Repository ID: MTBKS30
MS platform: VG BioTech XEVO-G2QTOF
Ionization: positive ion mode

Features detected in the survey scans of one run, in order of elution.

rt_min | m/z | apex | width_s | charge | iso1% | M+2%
5.29 | 211.167 | 2.3e2 | 28 | - | - | -
5.31 | 267.213 | 6.7e2 | 18 | - | - | -
5.31 | 233.191 | 5.6e2 | 13 | - | - | -
5.31 | 551.298 | 4.4e2 | 16 | - | - | -
5.31 | 209.157 | 3.0e2 | 11 | - | - | -
5.31 | 503.327 | 2.1e2 | 29 | - | - | -
5.31 | 571.251 | 2.0e2 | 15 | - | - | -
5.34 | 548.323 | 6.0e2 | 15 | - | - | -
5.34 | 314.135 | 5.8e2 | 19 | - | - | -
5.34 | 1107.489 | 2.8e2 | 22 | - | - | -
5.34 | 302.220 | 2.8e2 | 16 | - | - | -
5.38 | 1105.515 | 7.0e2 | 18 | - | - | -
5.38 | 379.124 | 4.1e2 | 12 | - | - | -
5.41 | 432.224 | 7.2e2 | 12 | - | - | -
5.41 | 682.255 | 5.9e2 | 16 | - | - | -
5.41 | 1043.544 | 5.3e2 | 11 | - | - | -
5.41 | 151.075 | 5.0e2 | 19 | - | - | -
5.41 | 1463.086 | 4.5e2 | 11 | - | - | -
5.41 | 1452.585 | 3.8e2 | 8 | - | - | -
5.41 | 300.172 | 2.8e2 | 11 | - | - | -
5.41 | 452.250 | 2.4e2 | 16 | - | - | -
5.41 | 153.092 | 1.9e2 | 15 | - | - | -
5.44 | 1152.454 | 5.6e2 | 9 | 1 | 101 | -
5.44 | 1024.518 | 4.5e2 | 9 | - | - | -
5.44 | 1101.551 | 4.0e2 | 8 | - | - | -
5.44 | 109.064 | 3.4e2 | 13 | - | - | -
5.44 | 231.047 | 3.1e2 | 28 | - | - | -
5.44 | 711.313 | 2.8e2 | 23 | - | - | -
5.44 | 1151.459 | 2.6e2 | 18 | - | - | -
5.44 | 1073.506 | 1.5e2 | 13 | - | - | -
5.46 | 1152.485 | 6.3e2 | 15 | - | - | -
5.46 | 107.085 | 5.2e2 | 19 | - | - | -
5.46 | 413.213 | 5.1e2 | 13 | - | - | -
5.46 | 127.040 | 3.5e2 | 18 | - | - | -
5.46 | 143.071 | 2.9e2 | 18 | - | - | -
5.46 | 1206.480 | 2.7e2 | 9 | 1 | 72 | -
5.46 | 1143.469 | 2.6e2 | 11 | 1 | 112 | -
5.46 | 751.310 | 2.1e2 | 9 | - | - | -
5.46 | 1186.423 | 1.9e2 | 15 | - | - | -
5.46 | 153.090 | 1.4e2 | 15 | - | - | -
5.51 | 397.140 | 7.6e2 | 18 | - | - | -
5.51 | 444.319 | 7.3e2 | 24 | - | - | -
5.51 | 1042.534 | 6.6e2 | 6 | - | - | -
5.51 | 281.154 | 5.5e2 | 12 | - | - | -
5.51 | 159.116 | 4.1e2 | 31 | - | - | -
5.51 | 455.281 | 3.8e2 | 15 | - | - | -
5.51 | 95.085 | 3.6e2 | 19 | - | - | -
5.51 | 553.302 | 3.0e2 | 23 | - | - | -
5.51 | 199.147 | 2.6e2 | 23 | - | - | -
5.51 | 1162.983 | 2.5e2 | 9 | - | - | -
5.51 | 485.326 | 2.4e2 | 20 | - | - | -
5.54 | 705.353 | 7.3e2 | 8 | - | - | -
5.54 | 1107.532 | 3.5e2 | 12 | - | - | -
5.54 | 237.182 | 2.3e2 | 23 | - | - | -
5.54 | 213.162 | 1.3e2 | 11 | - | - | -
5.56 | 177.163 | 4.8e2 | 16 | - | - | -
5.56 | 571.315 | 1.9e2 | 13 | - | - | -
5.59 | 319.228 | 5.4e2 | 14 | - | - | -
5.59 | 191.140 | 2.6e2 | 26 | - | - | -
5.63 | 551.220 | 4.1e2 | 11 | - | - | -
5.63 | 191.143 | 3.8e2 | 11 | - | - | -
5.63 | 265.153 | 3.6e2 | 15 | - | - | -
5.65 | 451.254 | 6.2e2 | 11 | - | - | -
5.65 | 303.232 | 4.7e2 | 18 | - | - | -
5.65 | 169.049 | 4.4e2 | 14 | - | - | -
5.65 | 121.102 | 4.0e2 | 19 | - | - | -
5.65 | 471.262 | 3.6e2 | 10 | - | - | -
5.68 | 435.250 | 7.8e2 | 8 | - | - | -
5.68 | 963.348 | 4.3e2 | 8 | - | - | -
5.68 | 109.030 | 3.6e2 | 8 | - | - | -
5.68 | 577.304 | 3.5e2 | 4 | - | - | -
5.68 | 85.028 | 2.3e2 | 8 | - | - | -
5.68 | 869.368 | 1.8e2 | 16 | - | - | -
5.70 | 329.245 | 5.8e2 | 11 | - | - | -
5.70 | 281.150 | 5.6e2 | 8 | - | - | -
5.70 | 535.234 | 4.5e2 | 10 | - | - | -
5.70 | 109.027 | 4.2e2 | 11 | - | - | -
5.70 | 457.295 | 2.7e2 | 16 | - | - | -
5.70 | 417.237 | 2.5e2 | 16 | - | - | -
5.70 | 235.173 | 2.1e2 | 22 | - | - | -
5.70 | 553.242 | 1.9e2 | 16 | - | - | -
5.73 | 551.291 | 8.0e2 | 8 | - | - | -
5.73 | 750.371 | 7.6e2 | 9 | 1 | 67 | -
5.73 | 251.180 | 6.5e2 | 8 | - | - | -
5.73 | 502.331 | 4.5e2 | 12 | - | - | -
5.73 | 187.095 | 4.5e2 | 15 | - | - | -
5.73 | 608.287 | 2.5e2 | 12 | - | - | -
5.73 | 209.151 | 2.2e2 | 23 | - | - | -
5.73 | 552.303 | 2.1e2 | 11 | - | - | -
5.77 | 590.271 | 6.9e2 | 14 | - | - | -
5.77 | 231.050 | 6.6e2 | 11 | - | - | -
5.77 | 785.425 | 5.3e2 | 5 | - | - | -
5.77 | 460.311 | 4.3e2 | 12 | - | - | -
5.77 | 207.064 | 2.8e2 | 11 | - | - | -
5.79 | 175.148 | 6.6e2 | 9 | - | - | -
5.79 | 147.116 | 6.2e2 | 8 | - | - | -
5.79 | 149.133 | 4.7e2 | 4 | - | - | -
5.79 | 273.223 | 4.6e2 | 12 | - | - | -
5.79 | 111.020 | 4.4e2 | 15 | - | - | -
5.79 | 161.133 | 3.6e2 | 13 | - | - | -
